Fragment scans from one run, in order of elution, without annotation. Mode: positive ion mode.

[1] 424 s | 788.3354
|Product m/z|abundance|
|---|---|
|786.072|23|
|186.078|67|
|185.076|278|
|184.073|999|
|125.000|41|

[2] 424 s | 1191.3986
|Product m/z|abundance|
|---|---|
|1191.388|54|
|811.602|38|
|810.597|488|
|809.588|60|
|808.579|71|
|788.609|24|
|787.598|125|
|786.599|999|
|184.072|69|

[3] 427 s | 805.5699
|Product m/z|abundance|
|---|---|
|805.573|999|
|789.605|12|
|788.616|15|
|787.602|42|
|786.601|140|
|783.592|15|
|782.569|32|
|765.489|14|
|765.463|12|
|747.600|12|
|746.538|13|
|664.581|13|
|664.258|12|
|663.439|35|
|603.534|31|
|506.361|65|
|502.326|95|
|184.073|74|

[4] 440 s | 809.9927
|Product m/z|abundance|
|---|---|
|807.635|25|
|788.609|55|
|787.603|68|
|786.603|35|
|750.573|23|
|750.514|71|
|626.568|21|
|626.522|53|
|185.076|31|
|184.073|999|

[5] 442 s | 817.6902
|Product m/z|abundance|
|---|---|
|799.673|20|
|759.636|999|
|758.520|50|
|465.347|25|
|184.073|405|

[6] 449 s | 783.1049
|Product m/z|abundance|
|---|---|
|765.624|29|
|764.640|256|
|763.599|99|
|762.598|409|
|760.634|73|
|760.590|183|
|759.644|29|
|759.572|29|
|758.575|52|
|723.558|65|
|641.576|118|
|620.607|37|
|602.590|131|
|599.544|26|
|584.589|72|
|236.237|56|
|184.073|999|
|125.000|42|

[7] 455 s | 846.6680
|Product m/z|abundance|
|---|---|
|846.665|203|
|788.616|999|
|184.073|101|

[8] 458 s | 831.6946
|Product m/z|abundance|
|---|---|
|831.693|999|
|773.645|366|
|772.619|8|
|184.073|261|

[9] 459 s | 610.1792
|Product m/z|abundance|
|---|---|
|610.183|999|
|593.511|20|
|593.151|18|
|577.120|25|
|575.503|401|
|489.054|26|
|415.040|38|
|400.985|38|
|371.099|16|
|355.070|474|
|339.289|55|
|337.273|137|
|326.967|17|
|313.275|163|
|311.257|47|
|281.049|98|
|267.000|59|
|221.083|82|

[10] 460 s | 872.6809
|Product m/z|abundance|
|---|---|
|872.669|422|
|814.632|999|
|184.073|103|

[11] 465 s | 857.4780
|Product m/z|abundance|
|---|---|
|857.478|538|
|799.665|999|
|798.646|26|
|195.035|214|
|184.073|166|

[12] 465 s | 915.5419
|Product m/z|abundance|
|---|---|
|915.540|141|
|857.655|45|
|857.482|62|
|855.591|51|
|811.601|21|
|721.506|999|
|253.090|317|
|195.036|100|
|59.061|42|

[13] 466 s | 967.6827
|Product m/z|abundance|
|---|---|
|967.677|276|
|773.651|999|
|773.550|20|
|184.072|108|

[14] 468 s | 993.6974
|Product m/z|abundance|
|---|---|
|993.695|241|
|799.666|999|
|184.073|116|

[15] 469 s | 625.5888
|Product m/z|abundance|
|---|---|
|608.536|693|
|590.532|816|
|590.510|999|
|562.547|642|
|340.288|573|
|339.293|120|
|338.278|701|
|337.285|184|
|328.308|164|
|328.282|218|
|327.291|762|
|326.277|109|
|326.260|54|
|325.276|777|
|250.246|143|
|59.062|558|

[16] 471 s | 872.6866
|Product m/z|abundance|
|---|---|
|814.684|999|
|813.686|55|
|184.074|136|

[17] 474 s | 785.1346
|Product m/z|abundance|
|---|---|
|782.557|45|
|781.565|29|
|767.668|90|
|767.639|38|
|766.651|989|
|725.529|47|
|605.588|26|
|604.598|565|
|588.605|34|
|586.587|119|
|586.572|25|
|264.267|313|
|252.264|77|
|247.240|22|
|184.073|999|

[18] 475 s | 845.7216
|Product m/z|abundance|
|---|---|
|845.718|147|
|787.665|999|
|787.588|26|
|184.073|162|

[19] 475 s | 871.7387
|Product m/z|abundance|
|---|---|
|871.732|144|
|813.681|999|
|184.073|161|

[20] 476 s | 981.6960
|Product m/z|abundance|
|---|---|
|981.692|239|
|787.665|999|
|787.598|29|
|184.072|123|

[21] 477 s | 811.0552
|Product m/z|abundance|
|---|---|
|792.668|999|
|751.575|375|
|750.572|31|
|648.627|52|
|630.618|444|
|627.586|209|
|626.587|25|
|614.621|24|
|612.604|128|
|600.610|22|
|282.279|27|
|264.268|300|
|184.073|90|

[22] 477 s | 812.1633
|Product m/z|abundance|
|---|---|
|812.167|366|
|810.650|590|
|809.648|735|
|793.674|577|
|788.669|434|
|787.667|430|
|777.592|119|
|776.591|157|
|752.585|123|
|751.583|120|
|750.575|159|
|652.597|100|
|631.622|248|
|628.590|98|
|626.584|113|
|265.273|79|
|264.268|137|
|184.074|999|

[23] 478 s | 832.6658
|Product m/z|abundance|
|---|---|
|832.658|999|
|803.118|24|
|774.636|896|
|649.520|24|
|184.073|108|

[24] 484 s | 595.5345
|Product m/z|abundance|
|---|---|
|577.573|999|
|577.524|118|
|559.570|73|
|547.568|30|
|313.277|27|
|282.285|23|
|265.270|84|
|264.268|66|
|254.246|21|
|237.241|137|
|236.237|167|

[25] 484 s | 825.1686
|Product m/z|abundance|
|---|---|
|825.166|244|
|821.990|26|
|819.656|22|
|814.686|442|
|813.682|577|
|777.591|129|
|776.590|106|
|765.584|32|
|653.599|43|
|652.603|85|
|641.595|37|
|185.075|27|
|184.073|999|
|125.000|36|
|86.095|25|

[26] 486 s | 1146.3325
|Product m/z|abundance|
|---|---|
|1146.320|999|
|1111.323|37|
|1111.278|61|
|1095.262|18|
|836.162|18|
|835.707|17|
|835.663|49|
|519.140|11|
|503.110|35|
|445.125|80|
|429.088|93|
|415.036|9|
|371.099|110|
|355.070|115|
|341.019|35|
|297.085|11|
|281.050|26|
|221.081|10|

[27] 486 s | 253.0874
|Product m/z|abundance|
|---|---|
|253.089|90|
|195.037|999|
|152.990|39|
|134.979|63|
|116.968|613|
|59.063|371|

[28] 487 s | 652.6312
|Product m/z|abundance|
|---|---|
|652.632|999|
|634.615|61|
|617.576|31|
|617.555|125|
|594.572|54|
|576.569|29|
|575.500|88|
|547.476|102|
|519.438|32|
|465.397|37|
|435.348|41|
|407.318|81|
|381.307|27|
|379.284|45|
|355.316|32|
|355.284|228|
|337.271|32|
|59.063|101|

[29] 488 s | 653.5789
|Product m/z|abundance|
|---|---|
|653.579|999|
|651.464|15|
|635.596|9|
|618.565|14|
|618.544|37|
|576.513|32|
|548.483|18|
|515.391|13|
|436.345|15|
|408.305|7|
|380.287|16|
|379.281|16|
|356.290|62|
|355.300|11|
|355.285|18|
|355.273|10|
|60.066|12|
|59.063|318|

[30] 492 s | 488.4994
|Product m/z|abundance|
|---|---|
|471.479|287|
|471.355|144|
|471.333|144|
|327.259|718|
|289.261|225|
|271.149|327|
|195.037|185|
|107.076|513|
|107.066|68|
|89.060|999|

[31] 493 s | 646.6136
|Product m/z|abundance|
|---|---|
|646.609|233|
|628.600|999|
|610.590|95|
|598.593|21|
|280.263|38|
|264.267|154|
|262.252|230|

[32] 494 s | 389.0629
|Product m/z|abundance|
|---|---|
|389.065|66|
|371.054|181|
|195.036|999|
|152.989|20|
|134.978|40|
|116.969|250|

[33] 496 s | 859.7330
|Product m/z|abundance|
|---|---|
|859.735|126|
|801.681|999|
|184.073|129|

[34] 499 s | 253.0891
|Product m/z|abundance|
|---|---|
|253.088|121|
|195.036|999|
|152.988|24|
|134.978|45|
|116.968|610|
|59.063|421|

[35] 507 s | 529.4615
|Product m/z|abundance|
|---|---|
|529.458|999|
|473.396|216|
|335.212|25|
|277.205|15|
|277.180|96|
|259.168|303|
|221.119|132|
|203.104|67|
|165.054|209|
|147.046|91|
|59.067|47|
|57.073|14|

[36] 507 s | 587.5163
|Product m/z|abundance|
|---|---|
|587.511|999|
|550.627|718|
|393.276|56|
|298.337|32|
|195.036|39|
|59.062|283|

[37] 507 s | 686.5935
|Product m/z|abundance|
|---|---|
|686.591|710|
|669.578|26|
|668.657|60|
|651.550|999|
|579.560|72|
|579.531|236|
|523.465|23|
|413.324|114|
|385.299|79|
|341.309|43|
|339.290|37|
|313.278|68|
|313.264|29|
|267.268|116|

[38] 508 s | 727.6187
|Product m/z|abundance|
|---|---|
|727.623|999|
|59.062|114|

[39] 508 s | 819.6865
|Product m/z|abundance|
|---|---|
|817.729|51|
|816.715|63|
|815.752|88|
|815.700|298|
|815.667|106|
|801.709|123|
|801.677|489|
|778.621|49|
|778.576|62|
|764.604|143|
|761.596|936|
|654.608|68|
|640.611|90|
|602.628|43|
|187.099|48|
|186.080|248|
|185.076|275|
|184.073|999|

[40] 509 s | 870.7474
|Product m/z|abundance|
|---|---|
|870.745|999|
|839.685|20|
|838.688|42|
|837.676|25|
|812.696|34|
|812.618|446|
|812.591|91|
|811.589|29|
|810.673|29|
|794.726|36|
|794.682|82|
|687.565|18|
|632.633|63|
|264.271|11|
|185.080|14|
|184.073|74|
|59.063|34|

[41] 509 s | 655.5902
|Product m/z|abundance|
|---|---|
|637.626|999|
|620.581|238|
|619.618|101|
|578.521|86|
|550.499|148|
|550.480|377|
|522.469|226|
|438.371|132|
|437.359|141|
|410.326|255|
|409.337|270|
|382.305|229|
|381.304|123|
|356.289|560|
|355.283|565|
|340.290|133|
|264.271|110|
|59.063|183|

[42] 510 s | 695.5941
|Product m/z|abundance|
|---|---|
|695.590|999|
|654.346|14|
|654.322|27|
|650.660|27|
|632.622|207|
|580.535|147|
|265.276|9|
|252.280|17|
|59.063|119|

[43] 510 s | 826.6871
|Product m/z|abundance|
|---|---|
|815.700|999|
|814.694|55|
|808.702|86|
|778.605|282|
|768.571|53|
|767.595|55|
|664.659|27|
|654.633|22|
|654.616|56|
|654.594|48|
|646.650|73|
|643.621|20|
|577.519|25|
|493.389|59|
|467.371|24|
|278.281|28|
|184.073|525|

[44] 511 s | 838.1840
|Product m/z|abundance|
|---|---|
|838.184|92|
|779.611|168|
|778.608|999|
|655.617|86|
|654.613|744|

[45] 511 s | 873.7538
|Product m/z|abundance|
|---|---|
|873.753|147|
|815.698|999|
|184.073|131|

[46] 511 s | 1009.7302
|Product m/z|abundance|
|---|---|
|1009.724|213|
|815.699|999|
|184.073|103|

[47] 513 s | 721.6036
|Product m/z|abundance|
|---|---|
|721.604|999|
|661.500|15|
|622.609|189|
|604.600|696|
|602.662|17|
|586.590|75|
|580.532|21|
|574.580|16|
|282.280|19|
|264.269|94|
|252.267|20|
|250.253|21|
|236.236|39|
|184.073|25|
|59.063|140|

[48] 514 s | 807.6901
|Product m/z|abundance|
|---|---|
|790.665|126|
|749.592|153|
|748.592|131|
|748.546|523|
|748.492|641|
|747.608|445|
|747.491|214|
|645.575|138|
|645.546|206|
|624.604|191|
|624.563|251|
|624.501|335|
|508.414|273|
|507.415|190|
|494.434|188|
|385.278|166|
|184.072|999|
|59.063|374|

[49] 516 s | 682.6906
|Product m/z|abundance|
|---|---|
|670.604|521|
|665.460|752|
|664.655|155|
|663.713|155|
|647.621|345|
|624.626|151|
|619.618|263|
|609.416|186|
|608.380|186|
|606.622|124|
|606.606|248|
|553.342|449|
|437.359|221|
|385.317|148|
|383.307|128|
|381.290|118|
|60.065|144|
|59.063|999|

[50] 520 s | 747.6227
|Product m/z|abundance|
|---|---|
|747.615|999|
|648.631|150|
|630.617|548|
|612.618|27|
|600.610|17|
|459.310|16|
|450.366|24|
|403.242|18|
|347.180|33|
|264.275|21|
|262.254|114|
|184.073|38|
|59.062|69|

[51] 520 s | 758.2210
|Product m/z|abundance|
|---|---|
|758.220|999|
|503.107|96|
|429.088|64|
|415.037|42|
|359.030|13|
|355.071|41|
|341.016|49|
|326.966|13|
|299.064|24|
|295.103|9|
|285.018|5|
|281.052|100|
|225.044|11|
|221.085|27|
|207.035|6|
|184.073|95|
|147.065|9|
|73.048|6|

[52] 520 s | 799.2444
|Product m/z|abundance|
|---|---|
|799.248|999|
|781.569|15|
|781.066|58|
|778.627|10|
|778.591|10|
|760.572|61|
|605.078|221|
|587.046|58|
|411.047|509|
|370.055|11|
|337.271|14|
|217.016|232|
|184.074|120|
|59.063|83|

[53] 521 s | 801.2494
|Product m/z|abundance|
|---|---|
|801.247|999|
|219.175|110|
|217.020|50|
|185.078|30|
|184.072|891|
|60.083|35|
|59.062|91|

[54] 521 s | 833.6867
|Product m/z|abundance|
|---|---|
|833.682|999|
|829.719|122|
|816.703|21|
|815.707|30|
|815.681|71|
|775.586|11|
|774.577|115|
|774.518|41|
|671.614|17|
|650.586|42|
|650.532|18|
|650.515|22|
|616.500|36|
|588.471|12|
|536.437|28|
|195.039|29|
|184.074|76|
|59.064|15|

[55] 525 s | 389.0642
|Product m/z|abundance|
|---|---|
|389.064|55|
|371.054|193|
|195.036|999|
|134.978|35|
|116.968|232|

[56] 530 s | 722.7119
|Product m/z|abundance|
|---|---|
|722.708|999|
|705.500|922|
|704.603|24|
|687.585|81|
|687.486|33|
|681.362|47|
|664.649|46|
|580.532|27|
|579.359|93|
|369.351|661|
|327.085|28|
|301.213|31|
|259.236|29|
|233.230|24|
|175.150|24|
|161.131|46|
|135.119|30|
|59.063|128|

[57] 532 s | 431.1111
|Product m/z|abundance|
|---|---|
|431.112|72|
|237.154|33|
|237.082|999|
|195.036|640|
|134.979|23|
|116.967|141|

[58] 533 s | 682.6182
|Product m/z|abundance|
|---|---|
|665.569|26|
|664.648|79|
|619.624|45|
|605.545|33|
|577.519|326|
|549.486|330|
|521.459|145|
|497.277|32|
|495.446|77|
|493.427|296|
|465.393|273|
|439.378|52|
|437.365|388|
|411.347|95|
|409.331|340|
|383.316|999|
|381.302|61|
|355.273|33|

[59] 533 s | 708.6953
|Product m/z|abundance|
|---|---|
|708.697|999|
|690.687|7|
|673.596|6|
|667.228|10|
|650.631|6|
|632.631|26|
|547.474|25|
|521.452|9|
|519.440|110|
|493.420|7|
|491.409|105|
|465.397|22|
|463.376|17|
|437.362|11|
|411.347|115|
|409.331|22|
|59.063|85|

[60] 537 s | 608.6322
|Product m/z|abundance|
|---|---|
|608.632|999|
|591.616|14|
|591.369|7|
|590.620|256|
|340.356|88|
|286.313|43|
|269.929|9|
|268.299|252|
|85.102|5|
|55.057|7|

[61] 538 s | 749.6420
|Product m/z|abundance|
|---|---|
|749.633|620|
|650.639|280|
|632.630|999|
|614.619|76|
|433.354|21|
|432.356|22|
|282.280|31|
|264.267|198|
|59.063|52|

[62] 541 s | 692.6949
|Product m/z|abundance|
|---|---|
|692.705|999|
|675.621|7|
|674.641|75|
|657.584|115|
|634.683|7|
|634.651|7|
|611.271|11|
|581.242|14|
|577.508|7|
|393.336|20|
|339.296|13|
|307.259|12|
|59.071|15|
|59.063|97|

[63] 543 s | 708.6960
|Product m/z|abundance|
|---|---|
|708.697|999|
|706.426|9|
|650.641|11|
|632.634|37|
|603.535|28|
|575.503|23|
|549.489|13|
|547.475|6|
|521.457|7|
|519.438|6|
|491.409|10|
|463.380|8|
|437.360|9|
|435.347|24|
|411.346|44|
|409.333|54|
|264.269|10|
|59.063|126|

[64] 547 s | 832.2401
|Product m/z|abundance|
|---|---|
|832.240|999|
|815.245|14|
|773.522|19|
|709.373|13|
|649.510|15|
|600.497|17|
|577.138|16|
|520.441|13|
|503.102|47|
|429.089|33|
|400.977|26|
|355.071|202|
|341.024|23|
|299.062|16|
|281.051|68|
|266.996|16|
|221.084|23|
|184.073|76|

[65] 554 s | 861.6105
|Product m/z|abundance|
|---|---|
|861.604|902|
|844.717|655|
|826.676|154|
|616.499|250|
|604.524|132|
|588.464|124|
|576.505|103|
|566.493|217|
|565.485|153|
|564.471|210|
|563.461|147|
|562.461|216|
|561.456|146|
|550.490|157|
|411.041|125|
|398.389|91|
|195.036|999|
|116.967|136|

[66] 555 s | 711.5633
|Product m/z|abundance|
|---|---|
|711.569|999|
|680.640|86|
|578.523|399|
|550.488|371|
|549.491|131|
|524.469|106|
|522.458|355|
|521.457|167|
|494.426|353|
|493.424|204|
|468.413|93|
|466.398|470|
|465.390|260|
|440.381|109|
|438.364|464|
|437.361|396|
|412.350|844|
|411.346|691|

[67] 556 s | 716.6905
|Product m/z|abundance|
|---|---|
|716.690|999|
|59.063|300|

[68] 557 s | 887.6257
|Product m/z|abundance|
|---|---|
|870.722|999|
|852.704|93|
|616.487|58|
|614.485|372|
|613.481|174|
|602.522|176|
|601.514|89|
|600.499|86|
|590.485|365|
|589.480|211|
|588.469|235|
|587.464|70|
|578.522|52|
|576.507|201|
|575.504|95|
|278.217|62|
|277.213|69|
|195.035|509|

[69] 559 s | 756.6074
|Product m/z|abundance|
|---|---|
|756.605|999|
|714.583|48|
|696.587|318|
|434.317|8|
|355.250|54|
|337.242|133|
|184.075|39|
|100.113|10|

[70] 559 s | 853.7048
|Product m/z|abundance|
|---|---|
|196.039|144|
|195.036|999|
|116.968|38|

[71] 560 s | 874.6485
|Product m/z|abundance|
|---|---|
|874.645|999|
|857.730|24|
|680.620|879|
|601.517|36|
|589.497|32|
|577.511|25|
|575.464|37|
|217.018|309|
|195.035|32|

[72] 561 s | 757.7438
|Product m/z|abundance|
|---|---|
|757.743|999|
|755.138|11|
|740.492|8|
|715.574|8|
|697.594|212|
|696.590|21|
|696.569|13|
|641.634|8|
|636.536|9|
|361.353|11|
|356.252|19|
|355.249|17|
|338.243|44|
|337.241|56|
|184.074|58|
|100.113|273|
|83.087|13|
|55.057|9|

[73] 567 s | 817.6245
|Product m/z|abundance|
|---|---|
|817.627|999|
|800.746|91|
|800.673|10|
|782.737|114|
|759.574|64|
|757.617|18|
|757.597|6|
|756.614|5|
|697.602|12|
|561.393|5|
|521.454|5|
|520.502|6|
|520.432|8|
|519.424|9|
|502.496|21|
|264.270|16|
|185.077|15|
|184.073|60|

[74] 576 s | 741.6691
|Product m/z|abundance|
|---|---|
|741.669|999|
|724.667|51|
|724.543|43|
|580.518|42|
|579.520|52|
|552.516|44|
|550.489|60|
|524.466|66|
|523.464|114|
|495.439|118|
|494.430|60|
|468.409|49|
|467.408|69|
|466.400|105|
|441.387|75|
|441.367|55|
|440.388|117|
|439.371|56|

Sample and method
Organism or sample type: Homo sapiens
Study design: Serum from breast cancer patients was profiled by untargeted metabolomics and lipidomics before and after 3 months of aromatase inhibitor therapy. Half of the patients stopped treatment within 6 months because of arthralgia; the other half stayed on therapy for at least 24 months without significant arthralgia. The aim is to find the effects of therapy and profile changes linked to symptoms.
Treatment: before aromatase inhibitor therapy
Time: baseline
Method: positive mode
Material: serum
Clinical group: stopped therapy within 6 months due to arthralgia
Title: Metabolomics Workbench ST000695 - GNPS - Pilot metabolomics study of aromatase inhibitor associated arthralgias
